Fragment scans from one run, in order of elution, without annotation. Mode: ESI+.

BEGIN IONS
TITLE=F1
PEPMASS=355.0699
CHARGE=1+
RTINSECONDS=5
91.0568 100
285.0085 79
355.0684 71
303.0195 44
268.9771 31
286.9866 21
265.7471 5
304.9973 5
114.0727 5
148.0226 5
END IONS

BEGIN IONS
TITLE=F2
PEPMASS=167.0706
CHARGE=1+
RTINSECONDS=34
167.0710 100
140.8896 13
125.0598 13
125.8517 8
69.9295 7
124.0553 7
86.0010 7
61.0285 7
51.9588 6
118.8447 6
END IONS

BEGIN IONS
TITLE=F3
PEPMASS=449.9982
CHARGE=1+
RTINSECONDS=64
265.0395 100
221.0499 53
59.0600 23
449.9977 22
432.1400 7
264.0312 7
220.0427 6
432.0854 4
188.0697 4
404.0991 3
END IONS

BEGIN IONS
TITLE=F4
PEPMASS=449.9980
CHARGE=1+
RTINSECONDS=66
265.0396 100
221.0499 57
449.9976 24
59.0600 21
264.0305 8
432.1389 6
188.0699 5
432.0854 4
220.0423 4
414.1207 3
END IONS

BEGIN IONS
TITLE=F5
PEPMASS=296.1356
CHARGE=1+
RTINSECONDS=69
296.1378 100
278.0999 12
278.0618 5
278.1367 4
250.1046 4
232.0954 3
260.0907 2
250.0707 2
279.0971 2
236.0916 2
END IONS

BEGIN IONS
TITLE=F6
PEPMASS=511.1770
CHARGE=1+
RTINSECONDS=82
287.1118 100
217.0697 62
261.0961 52
511.1833 50
493.1644 49
199.0595 47
233.0756 42
215.0647 41
243.0844 39
165.0132 38
END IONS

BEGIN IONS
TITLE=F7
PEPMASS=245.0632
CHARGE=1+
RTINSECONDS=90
245.0625 100
187.0573 2
199.1102 1
227.1443 1
217.0856 1
126.0121 1
199.0871 1
217.0986 1
199.0752 1
203.1065 1
END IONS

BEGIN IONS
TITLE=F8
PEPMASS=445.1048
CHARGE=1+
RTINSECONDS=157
445.1041 100
365.1471 67
321.1210 3
427.1478 3
277.0950 2
END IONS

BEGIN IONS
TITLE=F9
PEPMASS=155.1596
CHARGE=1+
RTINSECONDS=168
155.1588 100
121.0977 75
92.0601 27
91.0538 17
END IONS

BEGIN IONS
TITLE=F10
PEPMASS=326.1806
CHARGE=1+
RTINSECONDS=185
308.1107 100
280.1530 60
308.1843 58
266.1373 56
117.0538 51
232.0240 49
311.1538 46
252.1212 44
183.1106 42
270.0729 37
END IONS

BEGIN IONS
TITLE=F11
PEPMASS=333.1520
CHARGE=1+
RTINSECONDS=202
333.1512 100
END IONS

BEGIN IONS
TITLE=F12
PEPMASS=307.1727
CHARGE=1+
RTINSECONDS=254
185.1359 100
307.1724 76
186.1392 9
END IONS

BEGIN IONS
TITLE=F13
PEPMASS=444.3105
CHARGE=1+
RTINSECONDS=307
444.3113 100
177.0541 20
178.0575 12
268.1729 7
384.1147 6
267.1698 5
251.1471 2
250.1429 1
102.0546 1
145.0274 1
END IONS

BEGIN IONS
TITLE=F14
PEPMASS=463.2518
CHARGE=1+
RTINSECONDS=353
463.2469 100
445.1767 7
427.2169 4
445.2225 4
399.1768 4
123.0803 3
353.1745 3
149.0960 3
109.0645 3
163.0753 3
END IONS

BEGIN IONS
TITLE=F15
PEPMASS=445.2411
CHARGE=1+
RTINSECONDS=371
445.2383 100
427.1672 1
427.2181 1
381.2037 1
399.1776 1
279.0992 1
339.1932 1
175.1110 1
409.1953 1
383.1815 1
END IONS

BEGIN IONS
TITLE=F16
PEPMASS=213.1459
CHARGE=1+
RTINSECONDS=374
213.1451 100
185.0952 1
171.1162 1
185.1318 1
157.1006 1
195.1155 1
195.1370 1
171.0802 1
END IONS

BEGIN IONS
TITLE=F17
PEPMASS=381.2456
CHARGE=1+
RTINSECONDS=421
381.2487 100
177.1267 22
121.1007 16
107.0851 13
315.2318 13
205.1589 12
139.1112 11
95.0852 11
147.0798 11
93.0694 10
END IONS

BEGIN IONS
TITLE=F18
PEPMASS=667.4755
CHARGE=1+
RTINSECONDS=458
667.4733 100
649.4633 3
463.3743 3
650.4658 2
464.3774 2
209.0779 1
553.4057 1
554.4083 1
END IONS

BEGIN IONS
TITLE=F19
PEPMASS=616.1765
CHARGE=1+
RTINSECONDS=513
616.1737 100
557.1612 47
488.3557 8
236.1489 5
558.1656 5
470.3453 4
185.1528 3
319.1343 3
184.0722 3
598.3784 2
END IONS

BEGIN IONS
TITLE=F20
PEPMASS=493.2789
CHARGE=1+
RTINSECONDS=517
147.1163 100
121.1007 97
331.2263 94
119.0850 92
145.1004 91
133.1002 91
97.0278 87
131.0848 86
93.0693 85
95.0845 79
END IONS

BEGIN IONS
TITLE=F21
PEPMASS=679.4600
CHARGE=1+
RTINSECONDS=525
679.4589 100
184.0726 14
104.1062 1
86.0959 1
124.9991 1
END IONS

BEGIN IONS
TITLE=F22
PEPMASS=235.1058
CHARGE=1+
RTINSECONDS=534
235.1053 100
151.0384 46
111.0531 18
152.0417 1
END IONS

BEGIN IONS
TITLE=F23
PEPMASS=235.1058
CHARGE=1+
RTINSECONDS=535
235.1053 100
151.0384 45
111.0531 16
152.0417 1
END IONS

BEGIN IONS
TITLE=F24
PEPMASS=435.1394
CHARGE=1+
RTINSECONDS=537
412.1220 100
430.1326 69
407.1167 49
389.1057 14
435.1378 12
394.1105 12
265.1418 4
308.1973 4
193.1215 4
257.0611 4
END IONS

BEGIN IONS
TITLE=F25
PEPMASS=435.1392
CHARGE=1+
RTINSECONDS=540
112.1115 100
417.3177 49
113.1148 27
416.3146 8
399.3078 5
177.1263 5
178.1302 3
271.0778 2
END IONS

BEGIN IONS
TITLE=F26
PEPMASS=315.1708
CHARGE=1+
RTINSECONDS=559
315.1696 100
170.0850 65
154.1079 34
153.1017 3
114.9607 3
186.1643 3
283.1136 3
181.0860 2
251.0571 1
END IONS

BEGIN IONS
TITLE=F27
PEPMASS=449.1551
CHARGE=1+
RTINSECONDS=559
426.1376 100
444.1484 76
421.1324 73
403.1213 21
449.1509 12
408.1261 11
383.0962 6
257.0622 4
385.1083 3
365.0878 3
END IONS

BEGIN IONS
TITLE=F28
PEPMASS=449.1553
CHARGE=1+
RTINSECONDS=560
426.1380 100
444.1487 76
421.1327 74
403.1217 21
449.1510 13
408.1259 12
383.0960 4
257.0616 2
385.1082 2
243.0460 2
END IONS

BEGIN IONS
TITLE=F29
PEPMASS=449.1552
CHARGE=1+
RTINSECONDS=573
421.1324 100
426.1379 49
444.1485 33
403.1219 26
383.0958 12
408.1249 6
393.0434 3
381.0782 3
365.0826 3
445.1653 2
END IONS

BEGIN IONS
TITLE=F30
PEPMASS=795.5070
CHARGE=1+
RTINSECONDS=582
795.5033 100
END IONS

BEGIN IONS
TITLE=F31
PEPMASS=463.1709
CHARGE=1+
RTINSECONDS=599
435.1483 100
440.1535 88
458.1644 77
417.1373 23
463.1733 13
422.1414 11
397.1110 8
379.1014 4
399.1250 3
395.1000 2
END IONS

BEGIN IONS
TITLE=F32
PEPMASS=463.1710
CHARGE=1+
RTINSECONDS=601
435.1485 100
440.1537 78
458.1645 67
417.1374 25
463.1724 13
422.1413 10
397.1120 8
379.1022 3
459.1858 2
113.0592 2
END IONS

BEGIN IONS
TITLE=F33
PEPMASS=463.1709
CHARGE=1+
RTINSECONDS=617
435.1481 100
440.1534 43
458.1642 35
417.1373 26
397.1114 12
422.1413 5
463.1696 5
459.1813 3
445.2654 2
381.1182 2
END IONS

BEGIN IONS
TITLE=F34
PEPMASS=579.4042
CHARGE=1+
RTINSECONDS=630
579.4079 100
487.3535 45
213.1634 42
147.1161 42
215.1783 42
95.0850 42
133.1004 41
121.1007 38
173.1319 38
257.1900 36
END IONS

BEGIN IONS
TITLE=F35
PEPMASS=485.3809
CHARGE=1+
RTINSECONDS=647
485.3797 100
471.1784 1
END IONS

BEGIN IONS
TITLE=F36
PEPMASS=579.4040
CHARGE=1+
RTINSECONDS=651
579.4045 100
487.3560 36
213.1633 35
215.1791 34
173.1320 33
231.1732 31
133.1007 29
95.0849 29
257.1888 27
121.1007 27
END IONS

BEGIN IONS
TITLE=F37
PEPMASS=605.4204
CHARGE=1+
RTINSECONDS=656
605.4187 100
257.1895 21
213.1630 17
129.0542 15
239.1791 14
545.2537 14
215.1786 14
513.3719 14
255.1740 13
155.0695 13
END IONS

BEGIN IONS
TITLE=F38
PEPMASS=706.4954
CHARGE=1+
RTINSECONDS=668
495.2632 100
551.3253 93
607.3881 30
309.2770 12
453.2170 10
454.2199 10
439.2018 9
327.0773 7
580.3573 7
187.1319 6
END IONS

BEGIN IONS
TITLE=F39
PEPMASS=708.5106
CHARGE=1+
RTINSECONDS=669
551.3262 100
495.2643 94
607.3899 39
472.3602 19
446.3469 12
498.3790 10
439.2010 8
227.2005 8
236.1486 8
553.3287 8
END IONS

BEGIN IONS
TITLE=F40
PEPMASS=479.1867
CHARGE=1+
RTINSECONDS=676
474.1802 100
274.1218 54
451.1645 39
260.1063 37
261.1140 29
456.1694 27
275.1294 24
316.1686 21
191.0358 19
479.1866 16
END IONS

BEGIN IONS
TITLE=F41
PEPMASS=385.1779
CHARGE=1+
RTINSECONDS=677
385.1832 100
367.3336 1
END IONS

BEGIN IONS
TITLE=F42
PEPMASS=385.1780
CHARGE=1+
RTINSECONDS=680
385.1779 100
385.2903 13
385.1427 13
384.3267 1
384.1330 1
END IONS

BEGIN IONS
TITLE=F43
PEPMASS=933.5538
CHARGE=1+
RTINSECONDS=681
933.5491 100
659.3580 95
497.3044 26
347.0936 21
677.3079 19
405.1340 16
313.2721 12
771.4869 11
365.1034 8
515.2553 5
END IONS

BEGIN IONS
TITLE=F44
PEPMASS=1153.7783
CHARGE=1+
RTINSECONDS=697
1153.7712 100
227.2004 11
985.2646 5
92.9340 5
702.8738 5
717.6895 5
121.8883 5
656.6096 5
447.8929 5
428.6883 5
END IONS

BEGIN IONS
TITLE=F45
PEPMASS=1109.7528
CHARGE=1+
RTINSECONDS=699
1109.7482 100
385.1784 4
662.1217 2
832.7524 2
78.0694 2
134.0194 2
988.4382 1
875.6330 1
250.8273 1
87.9231 1
END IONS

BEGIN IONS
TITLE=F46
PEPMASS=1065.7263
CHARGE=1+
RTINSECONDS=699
1065.7211 100
1065.9153 5
1066.0038 4
END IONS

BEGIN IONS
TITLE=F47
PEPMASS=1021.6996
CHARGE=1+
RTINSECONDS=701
1021.6960 100
1021.8754 5
1021.9619 5
END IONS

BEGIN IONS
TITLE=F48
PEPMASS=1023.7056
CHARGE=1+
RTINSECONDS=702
1021.6968 100
1023.7029 82
1021.8780 5
1021.9614 4
END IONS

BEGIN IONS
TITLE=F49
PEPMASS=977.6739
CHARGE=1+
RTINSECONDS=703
977.6703 100
977.9200 3
END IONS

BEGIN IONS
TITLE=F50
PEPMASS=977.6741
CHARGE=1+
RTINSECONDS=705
977.6702 100
977.8401 4
977.9201 4
END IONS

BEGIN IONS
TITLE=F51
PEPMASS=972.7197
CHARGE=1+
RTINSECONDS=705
227.1997 100
937.6520 21
938.6475 11
939.6622 8
820.9813 7
487.9539 7
595.4656 5
389.3215 5
286.1662 5
325.9978 5
END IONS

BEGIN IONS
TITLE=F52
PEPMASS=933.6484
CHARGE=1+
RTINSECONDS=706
933.6440 100
933.8771 3
END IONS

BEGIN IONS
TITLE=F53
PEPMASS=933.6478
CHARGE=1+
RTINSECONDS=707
933.6449 100
933.8784 3
END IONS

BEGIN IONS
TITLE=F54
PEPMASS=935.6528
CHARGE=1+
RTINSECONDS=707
933.6438 100
935.6498 95
659.3558 6
END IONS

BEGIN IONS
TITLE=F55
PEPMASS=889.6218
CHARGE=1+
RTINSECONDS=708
889.6189 100
889.7670 4
889.8362 4
END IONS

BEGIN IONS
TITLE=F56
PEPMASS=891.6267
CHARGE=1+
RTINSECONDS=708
889.6185 100
891.6243 81
END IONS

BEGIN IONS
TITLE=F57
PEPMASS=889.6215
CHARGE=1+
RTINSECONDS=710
889.6181 100
889.8354 4
889.7645 4
END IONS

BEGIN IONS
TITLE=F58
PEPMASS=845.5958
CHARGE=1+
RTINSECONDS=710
845.5898 100
END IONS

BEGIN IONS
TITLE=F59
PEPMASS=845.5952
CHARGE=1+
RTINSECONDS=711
845.5919 100
END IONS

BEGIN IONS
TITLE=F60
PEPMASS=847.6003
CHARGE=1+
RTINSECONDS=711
845.5917 100
847.5975 84
845.7286 3
END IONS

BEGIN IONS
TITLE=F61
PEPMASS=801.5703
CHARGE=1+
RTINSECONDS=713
801.5667 100
END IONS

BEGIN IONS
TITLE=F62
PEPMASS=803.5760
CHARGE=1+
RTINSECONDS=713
801.5666 100
803.5724 82
801.6925 4
801.7521 3
END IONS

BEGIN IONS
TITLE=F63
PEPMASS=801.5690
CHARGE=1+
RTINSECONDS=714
801.5674 100
END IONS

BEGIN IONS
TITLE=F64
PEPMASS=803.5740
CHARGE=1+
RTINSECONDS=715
801.5663 100
803.5721 98
END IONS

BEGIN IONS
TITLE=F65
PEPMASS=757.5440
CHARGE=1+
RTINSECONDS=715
757.5412 100
END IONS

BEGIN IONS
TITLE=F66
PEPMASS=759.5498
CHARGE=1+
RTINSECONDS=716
759.5470 100
757.5411 63
END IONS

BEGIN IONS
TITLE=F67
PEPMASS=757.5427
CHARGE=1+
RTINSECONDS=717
757.5408 100
END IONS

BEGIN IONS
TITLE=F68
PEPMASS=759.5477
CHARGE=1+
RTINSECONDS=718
759.5464 100
757.5405 64
END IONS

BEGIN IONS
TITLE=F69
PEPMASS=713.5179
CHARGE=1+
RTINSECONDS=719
713.5150 100
END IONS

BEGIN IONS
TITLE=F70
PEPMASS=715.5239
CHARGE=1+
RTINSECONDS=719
715.5209 100
713.5146 19
END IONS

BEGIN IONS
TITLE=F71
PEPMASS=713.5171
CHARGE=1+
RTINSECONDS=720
713.5143 100
END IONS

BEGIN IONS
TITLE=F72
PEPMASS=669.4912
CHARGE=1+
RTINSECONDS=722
669.4885 100
END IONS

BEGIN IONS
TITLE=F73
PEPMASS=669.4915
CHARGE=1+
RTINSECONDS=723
669.4890 100
END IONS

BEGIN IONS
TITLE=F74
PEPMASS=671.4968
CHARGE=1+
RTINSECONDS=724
671.4952 100
670.4924 74
END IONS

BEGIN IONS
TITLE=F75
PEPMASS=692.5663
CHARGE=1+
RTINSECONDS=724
227.1990 100
127.1670 46
448.4473 44
271.1633 43
250.2214 41
197.8305 41
367.8534 39
162.8955 39
337.1353 39
389.2133 38
END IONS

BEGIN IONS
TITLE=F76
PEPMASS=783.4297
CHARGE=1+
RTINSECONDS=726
555.2179 100
783.4255 48
556.2213 22
270.9846 10
273.1788 8
329.0261 5
END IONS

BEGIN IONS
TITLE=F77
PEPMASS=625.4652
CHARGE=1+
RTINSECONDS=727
625.4626 100
END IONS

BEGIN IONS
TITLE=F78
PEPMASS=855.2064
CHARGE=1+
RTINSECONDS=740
855.2024 100
629.4142 81
371.2184 30
355.2216 22
297.1804 20
373.2311 12
333.2397 11
249.0027 9
399.2450 8
227.1986 6
END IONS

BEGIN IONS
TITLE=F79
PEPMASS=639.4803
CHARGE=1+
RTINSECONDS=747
639.4777 100
283.2621 24
311.2933 21
312.2968 10
284.2655 10
313.3004 1
END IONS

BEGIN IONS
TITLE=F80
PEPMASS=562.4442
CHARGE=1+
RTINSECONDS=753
562.4378 100
320.2177 31
368.0440 7
406.1843 6
149.9938 6
370.7085 6
153.0074 6
303.3784 5
347.0466 5
104.9890 5
END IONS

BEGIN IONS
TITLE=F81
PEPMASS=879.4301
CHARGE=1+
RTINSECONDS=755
603.2184 100
879.4257 45
270.9851 21
321.1794 20
577.2034 12
329.0264 12
604.2222 10
629.2332 4
288.9957 4
501.2774 3
END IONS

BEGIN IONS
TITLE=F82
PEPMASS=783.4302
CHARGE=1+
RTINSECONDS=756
555.2181 100
783.4277 44
227.1994 9
270.9846 9
273.1797 9
329.0278 6
228.2032 4
255.2306 2
256.2345 2
END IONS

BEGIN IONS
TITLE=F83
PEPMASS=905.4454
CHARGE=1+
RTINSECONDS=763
603.2184 100
905.4413 50
629.2338 43
270.9849 26
347.1945 21
329.0264 15
604.2230 14
321.1788 12
630.2416 5
288.9969 4
END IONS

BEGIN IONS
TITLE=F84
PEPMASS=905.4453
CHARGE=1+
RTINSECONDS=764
603.2181 100
629.2336 46
905.4404 39
270.9849 29
347.1942 22
329.0266 19
321.1786 11
604.2230 8
288.9968 4
630.2396 4
END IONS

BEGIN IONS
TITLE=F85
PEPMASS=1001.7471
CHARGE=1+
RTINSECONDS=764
1001.7438 100
701.4827 17
86.0152 3
141.8304 3
708.8895 3
80.0805 3
926.5508 3
527.7037 3
104.0552 3
559.4540 3
END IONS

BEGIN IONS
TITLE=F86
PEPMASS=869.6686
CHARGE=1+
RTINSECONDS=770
869.6628 100
569.3990 51
229.9470 3
570.3981 2
125.8988 2
180.2104 2
351.1801 2
173.0796 2
134.9335 2
108.8519 2
END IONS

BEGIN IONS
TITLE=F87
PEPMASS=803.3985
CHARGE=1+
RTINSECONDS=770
555.2181 100
803.3943 92
575.1862 89
270.9844 25
293.1475 13
329.0257 11
273.1789 10
527.1872 7
576.1879 6
556.2205 6
END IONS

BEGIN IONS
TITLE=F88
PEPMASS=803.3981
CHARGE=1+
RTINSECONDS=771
803.3951 100
555.2182 94
575.1871 93
270.9846 24
273.1790 12
293.1470 12
329.0270 10
527.1807 6
576.1880 5
556.2186 5
END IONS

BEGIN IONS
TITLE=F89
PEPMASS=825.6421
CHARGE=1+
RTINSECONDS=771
825.6401 100
525.3738 57
526.3711 5
555.2147 3
626.4975 2
599.4199 2
318.3391 2
782.2453 2
771.6153 2
101.8804 2
END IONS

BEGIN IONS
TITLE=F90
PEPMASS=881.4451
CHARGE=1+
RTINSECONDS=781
603.2181 100
605.2336 72
881.4412 52
604.2215 33
270.9847 31
606.2371 23
329.0262 19
321.1789 17
323.1941 17
288.9953 6
END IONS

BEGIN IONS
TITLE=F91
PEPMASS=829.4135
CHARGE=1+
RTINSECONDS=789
555.2184 100
829.4096 31
601.2028 14
319.1631 13
270.9846 11
329.0263 10
556.2212 4
273.1779 3
END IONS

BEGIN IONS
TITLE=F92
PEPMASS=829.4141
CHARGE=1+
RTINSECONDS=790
555.2186 100
829.4102 31
601.2031 14
319.1633 11
329.0266 11
270.9848 10
556.2216 5
273.1799 3
END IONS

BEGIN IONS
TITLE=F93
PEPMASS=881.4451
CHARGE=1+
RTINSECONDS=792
603.2179 100
881.4410 74
605.2333 71
270.9847 27
323.1945 17
329.0266 16
604.2222 16
321.1779 14
606.2362 12
579.2194 8
END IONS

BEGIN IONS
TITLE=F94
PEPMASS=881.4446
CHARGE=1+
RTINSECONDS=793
603.2175 100
605.2334 72
881.4401 64
270.9846 35
604.2211 21
329.0261 20
323.1945 17
321.1783 16
606.2377 15
579.2178 7
END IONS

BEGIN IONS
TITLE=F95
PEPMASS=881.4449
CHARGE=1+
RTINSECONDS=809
603.2172 100
881.4368 84
605.2338 80
270.9847 29
329.0278 17
323.1937 16
321.1798 16
808.5112 7
324.0249 5
480.9532 5
END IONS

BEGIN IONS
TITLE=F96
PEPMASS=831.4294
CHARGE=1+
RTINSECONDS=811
555.2184 100
831.4261 72
603.2180 44
270.9848 16
321.1785 12
556.2193 10
329.0263 10
273.1791 5
604.2187 4
288.9960 3
END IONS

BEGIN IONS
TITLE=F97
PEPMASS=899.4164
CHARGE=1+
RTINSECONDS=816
831.4267 100
555.2166 55
603.2181 37
273.1773 8
270.9841 8
345.0227 7
101.9532 6
60.0764 5
878.7332 5
411.0282 5
END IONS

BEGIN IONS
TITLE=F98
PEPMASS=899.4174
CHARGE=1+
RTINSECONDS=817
831.4241 100
555.2183 54
603.2176 45
270.9846 9
345.0202 7
321.1794 6
856.4776 3
285.1712 3
396.4576 3
244.0804 3
END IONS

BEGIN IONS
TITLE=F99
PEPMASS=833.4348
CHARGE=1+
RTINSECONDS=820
833.4288 100
557.2198 69
605.2192 51
556.2209 41
604.2229 27
555.2197 21
270.9849 14
321.1808 9
273.1784 8
603.2162 7
END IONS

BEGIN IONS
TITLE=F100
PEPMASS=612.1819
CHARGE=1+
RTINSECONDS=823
357.0663 100
355.0682 61
239.0939 54
91.0568 44
299.0602 41
356.0689 38
301.0576 35
167.0547 30
241.0909 29
285.0080 21
END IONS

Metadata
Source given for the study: environmental samples
Acquired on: LTQ Orbitrap Elite
Site: Border Field
Setting: surf zone
Latitude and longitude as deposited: 32.54 N, 117.13 W
Extract: PPL solid-phase extraction
Material: seawater or river water
Method: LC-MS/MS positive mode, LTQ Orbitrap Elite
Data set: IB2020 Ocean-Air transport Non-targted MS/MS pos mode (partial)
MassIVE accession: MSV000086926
